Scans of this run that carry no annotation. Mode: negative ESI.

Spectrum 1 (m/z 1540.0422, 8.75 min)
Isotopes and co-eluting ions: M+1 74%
| m/z | rel. int. |
|---|---|
| 140.011 | 163 |
| 257.226 | 132 |
| 277.219 | 526 |
| 279.233 | 979 |
| 301.218 | 831 |
| 301.709 | 342 |
| 303.233 | 999 |
| 710.227 | 186 |
| 710.370 | 211 |
| 760.509 | 241 |

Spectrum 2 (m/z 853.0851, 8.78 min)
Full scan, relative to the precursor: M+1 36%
| m/z | rel. int. |
|---|---|
| 60.933 | 241 |
| 60.936 | 176 |
| 109.861 | 136 |
| 213.013 | 257 |
| 458.716 | 155 |
| 482.400 | 145 |
| 702.487 | 194 |
| 723.567 | 148 |
| 816.076 | 169 |
| 853.085 | 999 |

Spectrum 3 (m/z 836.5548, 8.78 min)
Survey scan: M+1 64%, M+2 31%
| m/z | rel. int. |
|---|---|
| 59.013 | 137 |
| 60.933 | 259 |
| 78.958 | 215 |
| 140.010 | 120 |
| 257.228 | 190 |
| 267.234 | 999 |
| 289.220 | 137 |
| 301.218 | 815 |
| 327.233 | 200 |
| 328.237 | 183 |

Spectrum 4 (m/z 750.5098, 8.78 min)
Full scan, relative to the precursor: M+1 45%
| m/z | rel. int. |
|---|---|
| 60.935 | 133 |
| 78.958 | 100 |
| 168.042 | 106 |
| 224.070 | 88 |
| 241.218 | 999 |
| 255.236 | 59 |
| 257.229 | 187 |
| 267.234 | 63 |
| 301.218 | 806 |
| 702.241 | 82 |

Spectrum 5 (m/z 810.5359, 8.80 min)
| m/z | rel. int. |
|---|---|
| 60.934 | 267 |
| 78.958 | 249 |
| 140.011 | 179 |
| 196.038 | 136 |
| 241.217 | 710 |
| 283.243 | 359 |
| 301.219 | 643 |
| 303.234 | 999 |
| 327.233 | 541 |
| 701.460 | 173 |

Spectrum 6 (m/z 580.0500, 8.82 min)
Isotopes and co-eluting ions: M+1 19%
| m/z | rel. int. |
|---|---|
| 59.013 | 13 |
| 60.934 | 17 |
| 60.937 | 12 |
| 178.812 | 9 |
| 367.036 | 79 |
| 491.052 | 17 |
| 502.173 | 9 |
| 559.043 | 10 |
| 560.043 | 22 |
| 580.050 | 999 |

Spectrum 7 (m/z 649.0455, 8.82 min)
| m/z | rel. int. |
|---|---|
| 60.932 | 43 |
| 213.015 | 40 |
| 345.198 | 16 |
| 347.011 | 29 |
| 387.023 | 21 |
| 435.023 | 218 |
| 486.764 | 19 |
| 580.048 | 23 |
| 629.039 | 37 |
| 649.046 | 999 |

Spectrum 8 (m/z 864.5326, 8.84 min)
| m/z | rel. int. |
|---|---|
| 60.931 | 999 |
| 161.942 | 414 |
| 181.976 | 326 |
| 213.014 | 689 |
| 278.031 | 322 |
| 301.709 | 758 |
| 701.737 | 711 |
| 761.507 | 366 |

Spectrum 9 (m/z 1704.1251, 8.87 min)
| m/z | rel. int. |
|---|---|
| 204.586 | 53 |
| 235.576 | 53 |
| 279.202 | 69 |
| 279.233 | 999 |
| 283.241 | 146 |
| 301.712 | 161 |
| 327.233 | 478 |
| 504.312 | 67 |
| 711.901 | 177 |
| 814.542 | 316 |

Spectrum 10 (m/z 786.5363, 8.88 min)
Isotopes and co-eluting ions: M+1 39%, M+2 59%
| m/z | rel. int. |
|---|---|
| 60.942 | 102 |
| 78.958 | 127 |
| 241.218 | 999 |
| 257.228 | 89 |
| 277.218 | 863 |
| 301.218 | 158 |
| 303.234 | 194 |
| 305.250 | 221 |
| 711.956 | 197 |
| 726.506 | 116 |

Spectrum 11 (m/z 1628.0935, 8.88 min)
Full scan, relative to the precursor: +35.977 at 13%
| m/z | rel. int. |
|---|---|
| 255.233 | 826 |
| 275.203 | 714 |
| 279.234 | 999 |
| 283.242 | 180 |
| 298.009 | 138 |
| 327.230 | 454 |
| 712.449 | 197 |
| 712.590 | 271 |
| 738.509 | 300 |
| 814.547 | 406 |

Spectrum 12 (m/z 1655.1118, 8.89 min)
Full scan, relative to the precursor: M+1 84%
| m/z | rel. int. |
|---|---|
| 152.025 | 159 |
| 275.199 | 370 |
| 277.217 | 321 |
| 279.234 | 999 |
| 280.236 | 182 |
| 281.248 | 461 |
| 327.231 | 425 |
| 702.112 | 236 |
| 765.534 | 209 |
| 1147.121 | 158 |

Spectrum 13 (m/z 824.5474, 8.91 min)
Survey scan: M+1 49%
| m/z | rel. int. |
|---|---|
| 60.935 | 132 |
| 78.958 | 122 |
| 168.042 | 81 |
| 231.213 | 71 |
| 275.202 | 999 |
| 277.217 | 267 |
| 279.234 | 180 |
| 281.250 | 800 |
| 702.605 | 106 |
| 764.520 | 160 |

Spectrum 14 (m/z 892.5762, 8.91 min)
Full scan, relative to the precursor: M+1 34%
| m/z | rel. int. |
|---|---|
| 112.985 | 389 |
| 171.933 | 136 |
| 275.202 | 999 |
| 349.274 | 629 |
| 392.339 | 124 |
| 488.426 | 135 |
| 702.711 | 159 |
| 702.824 | 147 |
| 824.784 | 138 |
| 871.853 | 131 |

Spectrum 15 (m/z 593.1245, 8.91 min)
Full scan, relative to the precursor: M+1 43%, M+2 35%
| m/z | rel. int. |
|---|---|
| 60.902 | 60 |
| 89.042 | 999 |
| 163.061 | 47 |
| 215.111 | 333 |
| 340.983 | 261 |
| 396.990 | 42 |
| 413.023 | 64 |
| 415.003 | 98 |
| 431.034 | 88 |
| 593.124 | 413 |

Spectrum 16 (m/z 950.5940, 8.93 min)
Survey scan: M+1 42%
| m/z | rel. int. |
|---|---|
| 73.915 | 200 |
| 220.120 | 207 |
| 263.765 | 234 |
| 283.244 | 684 |
| 301.704 | 558 |
| 327.233 | 999 |
| 355.264 | 628 |
| 422.438 | 210 |
| 703.085 | 328 |

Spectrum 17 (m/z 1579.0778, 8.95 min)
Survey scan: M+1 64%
| m/z | rel. int. |
|---|---|
| 226.451 | 113 |
| 255.233 | 450 |
| 275.203 | 999 |
| 276.204 | 255 |
| 281.250 | 465 |
| 303.231 | 111 |
| 327.230 | 115 |
| 702.718 | 208 |
| 765.530 | 115 |
| 888.286 | 108 |

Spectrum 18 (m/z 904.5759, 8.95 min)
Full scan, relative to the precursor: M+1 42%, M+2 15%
| m/z | rel. int. |
|---|---|
| 78.958 | 156 |
| 93.943 | 115 |
| 136.089 | 119 |
| 168.042 | 132 |
| 301.218 | 761 |
| 327.232 | 226 |
| 329.248 | 172 |
| 335.260 | 999 |
| 711.567 | 213 |
| 711.713 | 285 |

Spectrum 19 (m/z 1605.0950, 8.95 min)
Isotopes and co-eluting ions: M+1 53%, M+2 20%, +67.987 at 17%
| m/z | rel. int. |
|---|---|
| 139.310 | 149 |
| 275.202 | 999 |
| 276.204 | 220 |
| 277.215 | 152 |
| 279.230 | 391 |
| 281.249 | 798 |
| 282.249 | 156 |
| 303.229 | 162 |
| 712.051 | 420 |
| 1401.942 | 141 |

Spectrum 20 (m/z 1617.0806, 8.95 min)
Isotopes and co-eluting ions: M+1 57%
| m/z | rel. int. |
|---|---|
| 140.011 | 301 |
| 279.231 | 360 |
| 283.241 | 622 |
| 301.216 | 317 |
| 303.232 | 569 |
| 327.232 | 999 |
| 328.236 | 374 |
| 329.248 | 560 |
| 330.253 | 300 |
| 711.973 | 381 |

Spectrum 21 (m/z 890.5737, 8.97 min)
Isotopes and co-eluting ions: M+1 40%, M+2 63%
| m/z | rel. int. |
|---|---|
| 78.958 | 403 |
| 168.043 | 340 |
| 224.071 | 217 |
| 283.244 | 718 |
| 301.707 | 233 |
| 311.274 | 192 |
| 327.234 | 999 |
| 355.265 | 841 |
| 472.403 | 155 |
| 701.919 | 187 |

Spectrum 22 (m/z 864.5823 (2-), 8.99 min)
| m/z | rel. int. |
|---|---|
| 144.903 | 424 |
| 178.376 | 410 |
| 327.229 | 692 |
| 327.274 | 435 |
| 482.685 | 472 |
| 651.052 | 639 |
| 701.623 | 999 |

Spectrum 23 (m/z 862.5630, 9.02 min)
| m/z | rel. int. |
|---|---|
| 60.933 | 547 |
| 60.936 | 936 |
| 157.879 | 372 |
| 175.983 | 468 |
| 213.014 | 622 |
| 291.034 | 456 |
| 301.708 | 999 |
| 453.552 | 445 |

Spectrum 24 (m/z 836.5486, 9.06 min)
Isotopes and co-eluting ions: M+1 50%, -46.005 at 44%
| m/z | rel. int. |
|---|---|
| 59.013 | 216 |
| 60.936 | 417 |
| 140.012 | 235 |
| 241.217 | 999 |
| 283.245 | 538 |
| 301.219 | 317 |
| 301.704 | 381 |
| 327.234 | 867 |
| 329.249 | 552 |
| 702.343 | 255 |

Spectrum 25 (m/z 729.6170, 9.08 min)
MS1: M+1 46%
| m/z | rel. int. |
|---|---|
| 60.936 | 899 |
| 151.984 | 410 |
| 232.840 | 434 |
| 232.961 | 474 |
| 250.892 | 419 |
| 290.879 | 428 |
| 301.704 | 999 |
| 497.766 | 429 |
| 582.260 | 420 |
| 701.690 | 587 |

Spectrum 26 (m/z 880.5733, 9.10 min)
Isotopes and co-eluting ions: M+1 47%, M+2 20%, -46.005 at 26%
| m/z | rel. int. |
|---|---|
| 78.958 | 237 |
| 81.117 | 58 |
| 152.995 | 348 |
| 168.043 | 90 |
| 271.732 | 60 |
| 277.217 | 999 |
| 329.250 | 84 |
| 335.261 | 471 |
| 661.749 | 59 |
| 702.218 | 77 |

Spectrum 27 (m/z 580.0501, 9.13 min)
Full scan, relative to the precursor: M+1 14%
| m/z | rel. int. |
|---|---|
| 60.890 | 16 |
| 161.812 | 8 |
| 215.149 | 123 |
| 248.727 | 8 |
| 367.036 | 90 |
| 479.813 | 9 |
| 491.047 | 14 |
| 559.037 | 17 |
| 560.042 | 28 |
| 580.050 | 999 |

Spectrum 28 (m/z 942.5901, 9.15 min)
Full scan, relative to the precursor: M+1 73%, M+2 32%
| m/z | rel. int. |
|---|---|
| 78.958 | 392 |
| 87.907 | 214 |
| 168.043 | 199 |
| 283.243 | 498 |
| 327.234 | 776 |
| 347.260 | 999 |
| 614.186 | 174 |
| 686.893 | 214 |
| 710.216 | 566 |

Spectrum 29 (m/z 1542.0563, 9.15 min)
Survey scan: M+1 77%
| m/z | rel. int. |
|---|---|
| 140.011 | 150 |
| 143.574 | 110 |
| 275.203 | 518 |
| 277.216 | 194 |
| 279.234 | 999 |
| 281.247 | 295 |
| 283.242 | 246 |
| 327.233 | 657 |
| 476.277 | 111 |
| 702.006 | 215 |

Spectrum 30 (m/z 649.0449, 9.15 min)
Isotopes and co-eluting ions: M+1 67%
| m/z | rel. int. |
|---|---|
| 60.933 | 36 |
| 213.014 | 37 |
| 347.013 | 27 |
| 387.023 | 25 |
| 435.023 | 208 |
| 511.043 | 16 |
| 580.047 | 20 |
| 629.040 | 25 |
| 649.046 | 999 |

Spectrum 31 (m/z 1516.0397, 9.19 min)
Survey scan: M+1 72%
| m/z | rel. int. |
|---|---|
| 140.011 | 61 |
| 198.037 | 54 |
| 231.211 | 65 |
| 255.232 | 79 |
| 275.202 | 999 |
| 279.231 | 82 |
| 281.249 | 692 |
| 407.395 | 54 |
| 711.147 | 173 |
| 736.495 | 132 |

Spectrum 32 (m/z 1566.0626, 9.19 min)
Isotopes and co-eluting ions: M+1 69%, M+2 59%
| m/z | rel. int. |
|---|---|
| 140.011 | 151 |
| 279.234 | 999 |
| 282.367 | 80 |
| 283.243 | 435 |
| 327.233 | 699 |
| 476.275 | 158 |
| 711.109 | 98 |
| 711.236 | 206 |
| 786.512 | 147 |
| 1284.254 | 83 |

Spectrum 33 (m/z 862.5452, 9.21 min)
| m/z | rel. int. |
|---|---|
| 60.936 | 999 |
| 154.179 | 392 |
| 213.015 | 613 |
| 327.234 | 489 |
| 471.342 | 358 |
| 701.479 | 771 |

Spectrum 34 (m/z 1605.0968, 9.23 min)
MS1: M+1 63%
| m/z | rel. int. |
|---|---|
| 168.043 | 105 |
| 255.233 | 999 |
| 256.237 | 261 |
| 257.227 | 169 |
| 301.218 | 937 |
| 301.707 | 142 |
| 302.221 | 246 |
| 711.941 | 109 |
| 764.526 | 253 |
| 765.524 | 215 |

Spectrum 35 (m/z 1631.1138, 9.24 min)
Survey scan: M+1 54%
| m/z | rel. int. |
|---|---|
| 255.233 | 615 |
| 257.226 | 240 |
| 281.249 | 580 |
| 282.250 | 156 |
| 301.218 | 999 |
| 302.218 | 205 |
| 764.527 | 186 |
| 765.537 | 160 |
| 790.544 | 151 |
| 791.556 | 152 |

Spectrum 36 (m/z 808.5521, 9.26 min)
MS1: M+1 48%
| m/z | rel. int. |
|---|---|
| 60.936 | 494 |
| 78.958 | 478 |
| 279.234 | 999 |
| 283.244 | 411 |
| 301.218 | 691 |
| 301.704 | 555 |
| 321.243 | 432 |
| 327.233 | 600 |
| 701.717 | 257 |
| 748.527 | 261 |

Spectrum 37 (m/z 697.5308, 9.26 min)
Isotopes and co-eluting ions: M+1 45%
| m/z | rel. int. |
|---|---|
| 78.958 | 999 |
| 168.043 | 835 |
| 697.531 | 366 |

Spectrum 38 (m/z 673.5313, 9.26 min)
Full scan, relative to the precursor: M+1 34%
| m/z | rel. int. |
|---|---|
| 78.958 | 999 |
| 168.043 | 836 |
| 673.531 | 416 |

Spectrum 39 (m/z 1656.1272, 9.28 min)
| m/z | rel. int. |
|---|---|
| 168.044 | 90 |
| 224.068 | 69 |
| 257.225 | 130 |
| 281.250 | 999 |
| 301.218 | 877 |
| 702.906 | 121 |
| 790.543 | 427 |
| 820.512 | 70 |
| 1331.740 | 64 |
| 1465.616 | 64 |

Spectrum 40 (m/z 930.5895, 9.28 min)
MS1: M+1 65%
| m/z | rel. int. |
|---|---|
| 73.081 | 88 |
| 78.958 | 126 |
| 229.196 | 86 |
| 283.245 | 319 |
| 327.234 | 557 |
| 335.260 | 999 |
| 558.894 | 85 |
| 560.335 | 111 |
| 575.293 | 93 |
| 702.017 | 125 |

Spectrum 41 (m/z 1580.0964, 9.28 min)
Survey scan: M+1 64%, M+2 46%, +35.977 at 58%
| m/z | rel. int. |
|---|---|
| 253.217 | 540 |
| 255.233 | 999 |
| 277.216 | 271 |
| 279.232 | 484 |
| 301.219 | 653 |
| 301.656 | 438 |
| 711.211 | 310 |
| 711.353 | 250 |
| 740.525 | 324 |
| 764.533 | 208 |

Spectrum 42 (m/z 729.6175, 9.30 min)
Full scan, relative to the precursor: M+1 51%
| m/z | rel. int. |
|---|---|
| 60.936 | 999 |
| 60.992 | 326 |
| 77.895 | 340 |
| 234.118 | 305 |
| 439.387 | 322 |
| 545.075 | 439 |
| 702.015 | 540 |

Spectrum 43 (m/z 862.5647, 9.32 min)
| m/z | rel. int. |
|---|---|
| 60.935 | 996 |
| 61.007 | 605 |
| 111.847 | 534 |
| 213.015 | 999 |
| 483.129 | 593 |
| 487.688 | 626 |
| 701.890 | 996 |

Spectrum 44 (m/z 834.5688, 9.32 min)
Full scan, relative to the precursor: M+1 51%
| m/z | rel. int. |
|---|---|
| 60.934 | 114 |
| 78.958 | 255 |
| 152.995 | 139 |
| 241.011 | 142 |
| 255.233 | 125 |
| 277.218 | 999 |
| 279.233 | 127 |
| 327.233 | 214 |
| 349.276 | 610 |
| 701.899 | 76 |

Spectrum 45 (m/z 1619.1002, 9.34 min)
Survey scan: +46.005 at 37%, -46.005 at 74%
| m/z | rel. int. |
|---|---|
| 181.659 | 243 |
| 183.427 | 253 |
| 283.239 | 362 |
| 288.529 | 252 |
| 301.656 | 682 |
| 305.245 | 999 |
| 327.231 | 844 |
| 328.236 | 261 |
| 329.243 | 369 |
| 702.219 | 520 |

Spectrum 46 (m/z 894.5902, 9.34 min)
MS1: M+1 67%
| m/z | rel. int. |
|---|---|
| 78.958 | 49 |
| 112.985 | 127 |
| 168.043 | 46 |
| 277.218 | 999 |
| 301.711 | 74 |
| 349.275 | 446 |
| 614.593 | 43 |
| 710.282 | 64 |
| 710.426 | 85 |

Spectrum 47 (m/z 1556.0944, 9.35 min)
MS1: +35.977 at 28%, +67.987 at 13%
| m/z | rel. int. |
|---|---|
| 153.298 | 43 |
| 253.215 | 66 |
| 255.233 | 999 |
| 277.218 | 872 |
| 279.233 | 90 |
| 488.337 | 41 |
| 556.532 | 44 |
| 701.740 | 45 |
| 740.527 | 333 |

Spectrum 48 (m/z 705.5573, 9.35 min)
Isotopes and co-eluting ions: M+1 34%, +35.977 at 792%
| m/z | rel. int. |
|---|---|
| 78.958 | 999 |
| 168.043 | 857 |
| 705.554 | 279 |

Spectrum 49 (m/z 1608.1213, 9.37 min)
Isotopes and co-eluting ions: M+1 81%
| m/z | rel. int. |
|---|---|
| 255.233 | 99 |
| 277.218 | 369 |
| 278.220 | 43 |
| 279.233 | 999 |
| 281.249 | 371 |
| 301.215 | 68 |
| 301.655 | 42 |
| 766.540 | 235 |

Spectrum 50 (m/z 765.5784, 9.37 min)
| m/z | rel. int. |
|---|---|
| 78.958 | 294 |
| 168.043 | 292 |
| 255.234 | 154 |
| 256.237 | 93 |
| 277.218 | 321 |
| 279.233 | 999 |
| 281.249 | 274 |
| 301.218 | 86 |
| 302.221 | 95 |
| 705.559 | 95 |

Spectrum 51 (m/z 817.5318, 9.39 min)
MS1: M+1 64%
| m/z | rel. int. |
|---|---|
| 60.938 | 65 |
| 61.987 | 999 |
| 277.218 | 120 |
| 279.235 | 185 |
| 280.236 | 141 |
| 281.247 | 85 |
| 282.252 | 65 |
| 301.218 | 69 |
| 303.233 | 85 |
| 701.433 | 67 |

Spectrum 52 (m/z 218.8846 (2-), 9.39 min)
| m/z | rel. int. |
|---|---|
| 60.942 | 353 |
| 132.990 | 217 |
| 170.987 | 278 |
| 174.990 | 999 |
| 175.038 | 196 |
| 178.992 | 448 |
| 190.992 | 299 |
| 198.982 | 502 |
| 199.001 | 573 |
| 199.017 | 177 |

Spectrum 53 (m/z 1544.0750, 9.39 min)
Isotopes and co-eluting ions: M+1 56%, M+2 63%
| m/z | rel. int. |
|---|---|
| 140.012 | 108 |
| 241.217 | 202 |
| 255.233 | 135 |
| 277.216 | 161 |
| 279.233 | 999 |
| 281.246 | 111 |
| 303.233 | 818 |
| 329.246 | 129 |
| 710.301 | 256 |
| 762.524 | 115 |

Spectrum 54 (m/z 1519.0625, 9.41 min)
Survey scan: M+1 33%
| m/z | rel. int. |
|---|---|
| 140.011 | 161 |
| 255.231 | 315 |
| 277.217 | 150 |
| 279.234 | 682 |
| 280.236 | 201 |
| 281.247 | 295 |
| 301.215 | 360 |
| 303.234 | 999 |
| 304.235 | 268 |
| 710.306 | 286 |

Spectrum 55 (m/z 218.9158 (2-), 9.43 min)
| m/z | rel. int. |
|---|---|
| 60.935 | 381 |
| 154.992 | 268 |
| 170.988 | 269 |
| 174.990 | 999 |
| 175.038 | 240 |
| 178.993 | 785 |
| 190.992 | 406 |
| 198.982 | 506 |
| 199.000 | 698 |
| 199.018 | 181 |

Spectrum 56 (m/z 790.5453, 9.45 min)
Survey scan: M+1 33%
| m/z | rel. int. |
|---|---|
| 60.938 | 73 |
| 78.958 | 122 |
| 168.043 | 114 |
| 255.233 | 999 |
| 277.218 | 205 |
| 279.235 | 89 |
| 281.248 | 246 |
| 283.242 | 159 |
| 301.218 | 188 |
| 327.233 | 227 |

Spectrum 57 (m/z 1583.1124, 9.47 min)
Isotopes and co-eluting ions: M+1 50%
| m/z | rel. int. |
|---|---|
| 255.234 | 328 |
| 277.218 | 999 |
| 278.221 | 268 |
| 281.249 | 389 |
| 282.251 | 126 |
| 702.029 | 77 |
| 740.532 | 85 |
| 741.536 | 77 |
| 766.543 | 80 |
| 767.552 | 81 |

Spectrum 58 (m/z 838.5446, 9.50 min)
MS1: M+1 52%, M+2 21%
| m/z | rel. int. |
|---|---|
| 60.938 | 351 |
| 78.958 | 272 |
| 140.011 | 325 |
| 269.249 | 831 |
| 283.244 | 303 |
| 301.217 | 649 |
| 303.234 | 999 |
| 327.233 | 536 |
| 331.264 | 666 |
| 702.795 | 305 |

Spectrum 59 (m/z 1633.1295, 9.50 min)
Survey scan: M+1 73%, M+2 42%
| m/z | rel. int. |
|---|---|
| 255.233 | 999 |
| 256.235 | 169 |
| 277.218 | 989 |
| 278.219 | 203 |
| 281.250 | 602 |
| 282.250 | 165 |
| 327.231 | 156 |
| 712.130 | 164 |
| 767.549 | 148 |
| 791.554 | 130 |

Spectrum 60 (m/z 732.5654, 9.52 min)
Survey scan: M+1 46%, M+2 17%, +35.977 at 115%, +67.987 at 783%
| m/z | rel. int. |
|---|---|
| 59.013 | 999 |
| 60.938 | 141 |
| 71.013 | 464 |
| 89.023 | 975 |
| 101.024 | 386 |
| 113.024 | 240 |
| 119.034 | 266 |
| 225.223 | 223 |
| 326.270 | 622 |
| 701.260 | 122 |

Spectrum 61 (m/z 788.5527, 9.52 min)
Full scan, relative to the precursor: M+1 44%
| m/z | rel. int. |
|---|---|
| 78.958 | 244 |
| 239.201 | 238 |
| 241.218 | 870 |
| 253.217 | 650 |
| 267.233 | 594 |
| 279.233 | 999 |
| 281.249 | 214 |
| 301.705 | 224 |
| 303.233 | 455 |
| 305.251 | 190 |

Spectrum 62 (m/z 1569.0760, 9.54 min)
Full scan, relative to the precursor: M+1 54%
| m/z | rel. int. |
|---|---|
| 140.011 | 115 |
| 196.037 | 83 |
| 255.233 | 168 |
| 257.228 | 206 |
| 281.249 | 941 |
| 282.254 | 208 |
| 301.218 | 999 |
| 302.221 | 285 |
| 762.514 | 99 |
| 763.515 | 108 |

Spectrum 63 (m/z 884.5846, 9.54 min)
| m/z | rel. int. |
|---|---|
| 78.958 | 777 |
| 152.995 | 464 |
| 223.002 | 191 |
| 241.012 | 976 |
| 283.267 | 960 |
| 284.268 | 486 |
| 301.218 | 351 |
| 327.233 | 594 |
| 349.275 | 999 |
| 712.106 | 424 |

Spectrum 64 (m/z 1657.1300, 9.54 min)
| m/z | rel. int. |
|---|---|
| 215.256 | 187 |
| 215.283 | 211 |
| 224.069 | 61 |
| 255.233 | 999 |
| 256.237 | 257 |
| 283.244 | 180 |
| 327.234 | 408 |
| 328.237 | 128 |
| 790.541 | 207 |
| 791.545 | 177 |

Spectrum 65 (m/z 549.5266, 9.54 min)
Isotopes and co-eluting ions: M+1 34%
| m/z | rel. int. |
|---|---|
| 60.938 | 18 |
| 80.048 | 8 |
| 151.090 | 10 |
| 207.021 | 8 |
| 549.527 | 999 |

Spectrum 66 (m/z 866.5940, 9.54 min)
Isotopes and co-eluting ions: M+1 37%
| m/z | rel. int. |
|---|---|
| 60.933 | 355 |
| 72.016 | 178 |
| 78.958 | 499 |
| 168.043 | 281 |
| 255.234 | 636 |
| 281.248 | 579 |
| 283.244 | 566 |
| 327.233 | 999 |
| 471.738 | 198 |
| 702.375 | 280 |

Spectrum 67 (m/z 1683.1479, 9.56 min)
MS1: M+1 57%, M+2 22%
| m/z | rel. int. |
|---|---|
| 255.233 | 659 |
| 256.235 | 116 |
| 281.249 | 999 |
| 282.252 | 242 |
| 283.243 | 257 |
| 327.234 | 623 |
| 328.237 | 174 |
| 790.548 | 167 |
| 816.555 | 155 |
| 817.564 | 124 |

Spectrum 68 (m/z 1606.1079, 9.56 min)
| m/z | rel. int. |
|---|---|
| 253.218 | 112 |
| 255.233 | 999 |
| 277.218 | 699 |
| 279.233 | 159 |
| 283.243 | 191 |
| 327.234 | 392 |
| 480.309 | 88 |
| 702.425 | 125 |
| 740.529 | 242 |
| 790.548 | 246 |

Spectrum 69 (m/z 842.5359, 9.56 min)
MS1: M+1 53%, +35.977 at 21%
| m/z | rel. int. |
|---|---|
| 60.938 | 301 |
| 78.958 | 241 |
| 140.011 | 159 |
| 255.233 | 576 |
| 279.234 | 175 |
| 283.245 | 258 |
| 327.235 | 500 |
| 335.259 | 999 |
| 420.188 | 105 |
| 702.177 | 148 |

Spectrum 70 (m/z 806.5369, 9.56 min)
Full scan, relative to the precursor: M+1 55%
| m/z | rel. int. |
|---|---|
| 60.933 | 76 |
| 78.958 | 157 |
| 140.012 | 76 |
| 152.995 | 196 |
| 255.233 | 361 |
| 277.218 | 380 |
| 283.244 | 82 |
| 327.233 | 142 |
| 349.276 | 999 |
| 702.161 | 45 |

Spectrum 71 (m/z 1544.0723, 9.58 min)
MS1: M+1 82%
| m/z | rel. int. |
|---|---|
| 140.012 | 72 |
| 255.233 | 158 |
| 277.218 | 659 |
| 279.234 | 999 |
| 281.249 | 374 |
| 301.219 | 134 |
| 711.808 | 77 |
| 738.513 | 102 |

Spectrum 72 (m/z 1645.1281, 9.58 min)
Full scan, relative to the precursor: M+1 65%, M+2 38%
| m/z | rel. int. |
|---|---|
| 218.987 | 498 |
| 255.234 | 999 |
| 269.249 | 919 |
| 283.241 | 325 |
| 301.218 | 679 |
| 327.235 | 717 |
| 329.249 | 224 |
| 778.548 | 317 |
| 790.541 | 226 |
| 791.545 | 320 |

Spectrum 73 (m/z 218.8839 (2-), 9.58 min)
| m/z | rel. int. |
|---|---|
| 60.944 | 357 |
| 132.990 | 181 |
| 174.990 | 999 |
| 175.037 | 306 |
| 178.992 | 431 |
| 189.114 | 189 |
| 198.982 | 412 |
| 199.000 | 526 |
| 217.118 | 196 |
| 234.943 | 180 |

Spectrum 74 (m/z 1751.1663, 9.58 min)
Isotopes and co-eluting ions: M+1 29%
| m/z | rel. int. |
|---|---|
| 168.043 | 240 |
| 255.233 | 843 |
| 283.243 | 521 |
| 327.233 | 999 |
| 328.235 | 251 |
| 349.277 | 765 |
| 712.385 | 211 |
| 712.531 | 221 |
| 790.537 | 193 |
| 791.547 | 190 |

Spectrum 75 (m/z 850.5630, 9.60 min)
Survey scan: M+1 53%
| m/z | rel. int. |
|---|---|
| 60.935 | 156 |
| 78.958 | 102 |
| 98.087 | 83 |
| 168.043 | 124 |
| 255.233 | 999 |
| 283.244 | 265 |
| 301.711 | 122 |
| 326.968 | 85 |
| 327.234 | 463 |
| 702.354 | 144 |

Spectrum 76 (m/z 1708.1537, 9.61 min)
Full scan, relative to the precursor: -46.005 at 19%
| m/z | rel. int. |
|---|---|
| 168.043 | 67 |
| 224.069 | 72 |
| 281.249 | 999 |
| 281.283 | 70 |
| 283.244 | 185 |
| 301.653 | 122 |
| 327.233 | 464 |
| 506.324 | 68 |
| 712.657 | 77 |
| 816.562 | 299 |

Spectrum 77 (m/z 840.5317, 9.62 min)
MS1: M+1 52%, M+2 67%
| m/z | rel. int. |
|---|---|
| 59.013 | 148 |
| 60.939 | 187 |
| 78.958 | 147 |
| 255.233 | 999 |
| 269.248 | 141 |
| 283.244 | 266 |
| 301.217 | 129 |
| 302.220 | 118 |
| 313.851 | 127 |
| 327.233 | 795 |

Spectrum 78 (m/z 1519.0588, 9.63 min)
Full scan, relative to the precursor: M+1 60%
| m/z | rel. int. |
|---|---|
| 140.012 | 41 |
| 196.037 | 47 |
| 255.205 | 41 |
| 255.233 | 572 |
| 256.237 | 132 |
| 277.218 | 999 |
| 278.221 | 273 |
| 452.279 | 43 |
| 712.498 | 73 |
| 713.501 | 74 |

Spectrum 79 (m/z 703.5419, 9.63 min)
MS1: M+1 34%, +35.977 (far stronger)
| m/z | rel. int. |
|---|---|
| 60.933 | 48 |
| 78.958 | 999 |
| 168.043 | 908 |
| 239.201 | 42 |
| 255.233 | 53 |
| 703.538 | 251 |

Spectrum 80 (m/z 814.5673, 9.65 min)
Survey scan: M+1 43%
| m/z | rel. int. |
|---|---|
| 60.936 | 122 |
| 78.958 | 99 |
| 265.216 | 102 |
| 267.234 | 371 |
| 269.249 | 400 |
| 277.217 | 368 |
| 279.233 | 999 |
| 305.250 | 115 |
| 329.249 | 137 |
| 355.264 | 80 |

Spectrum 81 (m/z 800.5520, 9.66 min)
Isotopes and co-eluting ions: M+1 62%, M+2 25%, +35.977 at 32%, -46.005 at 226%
| m/z | rel. int. |
|---|---|
| 60.939 | 97 |
| 78.958 | 86 |
| 251.202 | 94 |
| 253.218 | 84 |
| 255.233 | 703 |
| 277.218 | 999 |
| 279.234 | 138 |
| 281.247 | 120 |
| 293.249 | 274 |
| 327.234 | 149 |

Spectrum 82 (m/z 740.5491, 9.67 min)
| m/z | rel. int. |
|---|---|
| 152.995 | 94 |
| 241.218 | 380 |
| 277.218 | 313 |
| 278.221 | 298 |
| 279.225 | 112 |
| 281.250 | 160 |
| 282.253 | 207 |
| 283.255 | 81 |
| 288.293 | 999 |
| 740.544 | 110 |

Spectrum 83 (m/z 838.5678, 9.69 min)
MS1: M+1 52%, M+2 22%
| m/z | rel. int. |
|---|---|
| 60.939 | 280 |
| 78.958 | 435 |
| 140.012 | 149 |
| 152.995 | 149 |
| 269.249 | 981 |
| 277.219 | 239 |
| 281.251 | 407 |
| 301.218 | 999 |
| 331.266 | 145 |
| 703.003 | 150 |

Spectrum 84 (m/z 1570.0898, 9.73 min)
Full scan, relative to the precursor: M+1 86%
| m/z | rel. int. |
|---|---|
| 140.011 | 44 |
| 255.231 | 91 |
| 277.218 | 999 |
| 279.230 | 94 |
| 281.249 | 607 |
| 702.112 | 46 |
| 738.513 | 106 |

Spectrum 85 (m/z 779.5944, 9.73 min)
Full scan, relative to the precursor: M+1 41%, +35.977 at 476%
| m/z | rel. int. |
|---|---|
| 60.938 | 156 |
| 61.987 | 170 |
| 78.958 | 999 |
| 168.043 | 996 |
| 257.228 | 90 |
| 269.249 | 536 |
| 270.253 | 287 |
| 301.219 | 353 |
| 302.222 | 255 |
| 719.572 | 430 |

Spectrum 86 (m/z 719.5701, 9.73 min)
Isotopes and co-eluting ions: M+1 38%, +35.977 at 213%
| m/z | rel. int. |
|---|---|
| 78.958 | 999 |
| 152.995 | 44 |
| 168.043 | 790 |
| 255.233 | 130 |
| 719.570 | 247 |

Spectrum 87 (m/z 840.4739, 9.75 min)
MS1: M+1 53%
| m/z | rel. int. |
|---|---|
| 60.937 | 390 |
| 78.958 | 999 |
| 100.933 | 429 |
| 115.920 | 371 |
| 116.928 | 366 |
| 279.234 | 566 |
| 288.293 | 449 |
| 293.250 | 399 |
| 302.220 | 450 |
| 840.473 | 516 |

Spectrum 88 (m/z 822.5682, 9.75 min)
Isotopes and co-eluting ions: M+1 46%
| m/z | rel. int. |
|---|---|
| 78.958 | 103 |
| 168.043 | 51 |
| 279.234 | 999 |
| 327.234 | 53 |
| 335.259 | 368 |

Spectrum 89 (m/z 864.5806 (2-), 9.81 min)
| m/z | rel. int. |
|---|---|
| 269.248 | 999 |
| 283.240 | 211 |
| 327.229 | 605 |
| 367.016 | 177 |
| 373.860 | 198 |
| 435.019 | 245 |
| 436.025 | 251 |
| 709.672 | 254 |
| 709.805 | 310 |
| 804.558 | 252 |

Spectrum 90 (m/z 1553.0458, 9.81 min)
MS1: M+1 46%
| m/z | rel. int. |
|---|---|
| 140.012 | 223 |
| 196.038 | 147 |
| 255.233 | 759 |
| 281.249 | 911 |
| 282.251 | 187 |
| 283.243 | 406 |
| 284.247 | 148 |
| 327.234 | 999 |
| 328.235 | 244 |
| 710.353 | 253 |

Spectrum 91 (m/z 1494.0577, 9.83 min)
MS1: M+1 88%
| m/z | rel. int. |
|---|---|
| 140.011 | 200 |
| 196.037 | 90 |
| 229.196 | 105 |
| 255.233 | 999 |
| 281.249 | 392 |
| 283.243 | 399 |
| 327.233 | 923 |
| 710.458 | 167 |
| 762.515 | 208 |
| 788.520 | 92 |

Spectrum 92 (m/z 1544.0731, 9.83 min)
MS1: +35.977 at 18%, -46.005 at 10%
| m/z | rel. int. |
|---|---|
| 140.012 | 114 |
| 196.038 | 46 |
| 255.233 | 999 |
| 283.244 | 311 |
| 327.193 | 43 |
| 327.234 | 731 |
| 452.278 | 119 |
| 710.529 | 64 |
| 762.512 | 224 |

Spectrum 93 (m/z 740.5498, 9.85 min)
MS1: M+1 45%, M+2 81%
| m/z | rel. int. |
|---|---|
| 60.939 | 59 |
| 78.958 | 56 |
| 152.995 | 118 |
| 241.217 | 372 |
| 255.233 | 114 |
| 277.218 | 126 |
| 288.293 | 999 |
| 740.551 | 72 |

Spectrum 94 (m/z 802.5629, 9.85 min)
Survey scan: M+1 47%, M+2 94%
| m/z | rel. int. |
|---|---|
| 60.936 | 103 |
| 60.940 | 51 |
| 78.958 | 55 |
| 168.043 | 62 |
| 253.217 | 999 |
| 255.232 | 203 |
| 279.234 | 152 |
| 281.249 | 750 |
| 701.363 | 81 |
| 742.537 | 60 |

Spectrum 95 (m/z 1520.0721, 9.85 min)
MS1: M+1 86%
| m/z | rel. int. |
|---|---|
| 140.012 | 155 |
| 255.233 | 626 |
| 281.249 | 999 |
| 283.245 | 359 |
| 301.708 | 271 |
| 327.233 | 945 |
| 478.296 | 155 |
| 710.745 | 200 |
| 762.509 | 136 |
| 788.531 | 156 |

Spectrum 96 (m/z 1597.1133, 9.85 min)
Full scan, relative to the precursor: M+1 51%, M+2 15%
| m/z | rel. int. |
|---|---|
| 140.012 | 151 |
| 253.214 | 160 |
| 255.234 | 385 |
| 281.249 | 999 |
| 282.250 | 207 |
| 283.243 | 319 |
| 301.707 | 234 |
| 327.234 | 889 |
| 328.233 | 166 |
| 710.865 | 221 |

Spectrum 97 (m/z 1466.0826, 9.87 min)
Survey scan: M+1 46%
| m/z | rel. int. |
|---|---|
| 140.011 | 118 |
| 196.038 | 129 |
| 255.233 | 999 |
| 256.237 | 237 |
| 283.243 | 340 |
| 327.234 | 635 |
| 328.237 | 225 |
| 452.278 | 133 |
| 762.512 | 186 |
| 763.518 | 183 |

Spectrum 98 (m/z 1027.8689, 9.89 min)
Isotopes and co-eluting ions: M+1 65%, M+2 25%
| m/z | rel. int. |
|---|---|
| 112.153 | 528 |
| 150.176 | 558 |
| 216.245 | 602 |
| 342.718 | 611 |
| 421.162 | 518 |
| 699.612 | 999 |
| 701.711 | 660 |

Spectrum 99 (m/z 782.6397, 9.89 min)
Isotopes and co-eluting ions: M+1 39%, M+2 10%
| m/z | rel. int. |
|---|---|
| 60.943 | 68 |
| 60.946 | 62 |
| 78.958 | 999 |
| 152.995 | 64 |
| 168.043 | 863 |
| 283.265 | 65 |
| 301.709 | 130 |
| 709.334 | 123 |
| 709.467 | 61 |
| 722.619 | 578 |

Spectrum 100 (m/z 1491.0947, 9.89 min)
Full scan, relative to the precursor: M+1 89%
| m/z | rel. int. |
|---|---|
| 107.085 | 52 |
| 140.011 | 135 |
| 196.243 | 53 |
| 281.249 | 999 |
| 283.244 | 317 |
| 301.704 | 114 |
| 327.234 | 699 |
| 478.295 | 121 |
| 701.704 | 62 |
| 788.530 | 275 |

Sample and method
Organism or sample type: Danio rerio
MS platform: Thermo Q Exactive HF-X Orbitrap
Material: muscle
Method: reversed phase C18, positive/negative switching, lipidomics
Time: 4 weeks
Genotype: wild type
Sample: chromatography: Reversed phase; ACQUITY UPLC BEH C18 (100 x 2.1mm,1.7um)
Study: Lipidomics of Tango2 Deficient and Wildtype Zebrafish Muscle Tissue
